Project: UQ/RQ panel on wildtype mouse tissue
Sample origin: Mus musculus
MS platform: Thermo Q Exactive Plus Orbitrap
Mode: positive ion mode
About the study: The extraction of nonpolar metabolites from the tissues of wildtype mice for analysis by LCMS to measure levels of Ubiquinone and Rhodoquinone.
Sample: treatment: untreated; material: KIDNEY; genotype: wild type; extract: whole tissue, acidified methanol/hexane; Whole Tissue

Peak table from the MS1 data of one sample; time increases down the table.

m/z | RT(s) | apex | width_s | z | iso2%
797.550 | 633 | 1.5e5 | 1 | - | -
650.526 | 634 | 9.8e4 | 1 | - | -
685.436 | 634 | 6.7e4 | 8 | - | -
854.569 | 634 | 1.1e5 | 2 | - | -
890.597 | 634 | 9.0e4 | 0 | - | -
747.578 | 634 | 2.8e5 | 45 | - | -
771.564 | 634 | 2.4e5 | 1 | - | -
856.511 | 634 | 8.3e4 | 3 | - | -
798.528 | 634 | 1.6e5 | 3 | - | -
766.248 | 634 | 1.2e5 | 45 | - | -
801.692 | 634 | 9.0e4 | 1 | - | -
907.524 | 634 | 7.9e4 | 4 | - | -
732.553 | 634 | 1.1e5 | 11 | - | -
818.578 | 635 | 9.6e4 | 6 | - | -
858.520 | 635 | 9.0e4 | 9 | - | -
748.247 | 635 | 8.9e4 | 11 | - | -
818.595 | 635 | 8.2e4 | 1 | - | -
797.535 | 635 | 1.5e5 | 1 | - | -
876.798 | 635 | 5.8e4 | 12 | - | -
872.720 | 635 | 6.8e4 | 6 | - | -
876.563 | 635 | 6.9e4 | 2 | - | -
800.620 | 635 | 6.5e4 | 1 | - | -
771.558 | 635 | 2.4e5 | 1 | - | -
840.570 | 636 | 6.2e4 | 4 | - | -
766.768 | 636 | 5.9e4 | 1 | - | -
798.530 | 636 | 1.7e5 | 3 | - | -
907.512 | 636 | 8.3e4 | 2 | 1 | -
858.526 | 636 | 8.0e4 | 1 | - | -
831.581 | 636 | 1.1e5 | 3 | - | -
766.306 | 636 | 1.0e5 | 18 | - | -
854.577 | 636 | 1.0e5 | 2 | - | -
755.575 | 636 | 1.0e5 | 5 | - | -
730.568 | 636 | 1.0e5 | 5 | - | -
882.506 | 636 | 6.4e4 | 7 | - | -
883.774 | 636 | 6.2e4 | 8 | - | -
881.760 | 636 | 5.7e4 | 2 | - | -
845.537 | 636 | 1.3e5 | 12 | - | -
736.529 | 636 | 1.0e5 | 34 | - | -
862.629 | 636 | 7.1e4 | 6 | - | -
839.550 | 637 | 1.3e5 | 26 | - | -
856.514 | 637 | 6.4e4 | 2 | - | -
835.621 | 637 | 1.6e5 | 26 | - | -
890.591 | 637 | 1.1e5 | 5 | - | -
858.516 | 637 | 8.8e4 | 3 | - | -
815.712 | 637 | 2.1e5 | 9 | - | -
815.550 | 637 | 1.3e5 | 9 | - | -
818.591 | 637 | 9.2e4 | 4 | - | -
931.526 | 638 | 7.2e4 | 4 | - | -
852.552 | 638 | 9.5e4 | 14 | - | -
866.462 | 638 | 6.4e4 | 2 | - | -
855.742 | 638 | 6.1e4 | 24 | - | -
797.527 | 638 | 1.5e5 | 1 | - | -
771.548 | 638 | 2.3e5 | 2 | - | -
785.002 | 639 | 8.0e4 | 6 | - | -
822.604 | 639 | 6.5e4 | 1 | - | -
820.575 | 639 | 7.5e4 | 5 | - | -
789.650 | 639 | 2.6e5 | 2 | - | -
732.550 | 639 | 9.4e4 | 1 | - | -
846.535 | 639 | 6.6e4 | 2 | - | -
876.554 | 639 | 6.7e4 | 1 | - | -
786.011 | 640 | 6.4e4 | 7 | - | -
771.557 | 640 | 2.6e5 | 1 | - | -
789.627 | 640 | 2.0e5 | 3 | - | -
798.527 | 640 | 1.5e5 | 6 | - | -
730.575 | 640 | 9.3e4 | 2 | 1 | -
801.695 | 640 | 9.3e4 | 5 | - | -
965.523 | 640 | 6.5e4 | 5 | - | -
815.550 | 640 | 9.5e4 | 1 | - | -
852.561 | 640 | 7.2e4 | 1 | - | -
818.579 | 640 | 8.8e4 | 2 | - | -
766.769 | 640 | 6.0e4 | 1 | - | -
735.425 | 640 | 5.9e4 | 9 | - | -
853.550 | 640 | 5.7e4 | 9 | - | -
815.526 | 640 | 1.2e5 | 1 | - | -
840.576 | 640 | 6.2e4 | 2 | - | -
863.569 | 640 | 6.1e4 | 3 | - | -
777.011 | 641 | 6.1e4 | 4 | - | -
818.589 | 641 | 8.5e4 | 1 | - | -
876.554 | 641 | 5.9e4 | 4 | - | -
789.649 | 641 | 2.1e5 | 1 | - | -
815.547 | 641 | 9.5e4 | 1 | - | -
748.247 | 641 | 7.8e4 | 3 | - | -
737.530 | 641 | 6.0e4 | 30 | - | -
941.483 | 641 | 1.0e5 | 4 | - | -
803.486 | 641 | 8.9e4 | 1 | - | -
890.596 | 641 | 9.1e4 | 4 | - | -
858.518 | 641 | 8.7e4 | 7 | - | -
755.578 | 641 | 9.2e4 | 2 | - | -
907.522 | 642 | 7.3e4 | 6 | - | -
890.582 | 642 | 9.5e4 | 3 | - | -
831.559 | 642 | 7.2e4 | 1 | - | -
857.512 | 642 | 6.1e4 | 12 | - | -
730.573 | 642 | 9.2e4 | 8 | - | -
866.463 | 642 | 6.3e4 | 8 | - | -
803.501 | 642 | 7.0e4 | 4 | - | -
928.587 | 642 | 6.6e4 | 17 | - | -
964.527 | 643 | 9.8e4 | 11 | - | -
730.580 | 643 | 8.1e4 | 1 | - | -
801.695 | 643 | 8.5e4 | 2 | - | -
925.514 | 643 | 7.9e4 | 15 | - | -
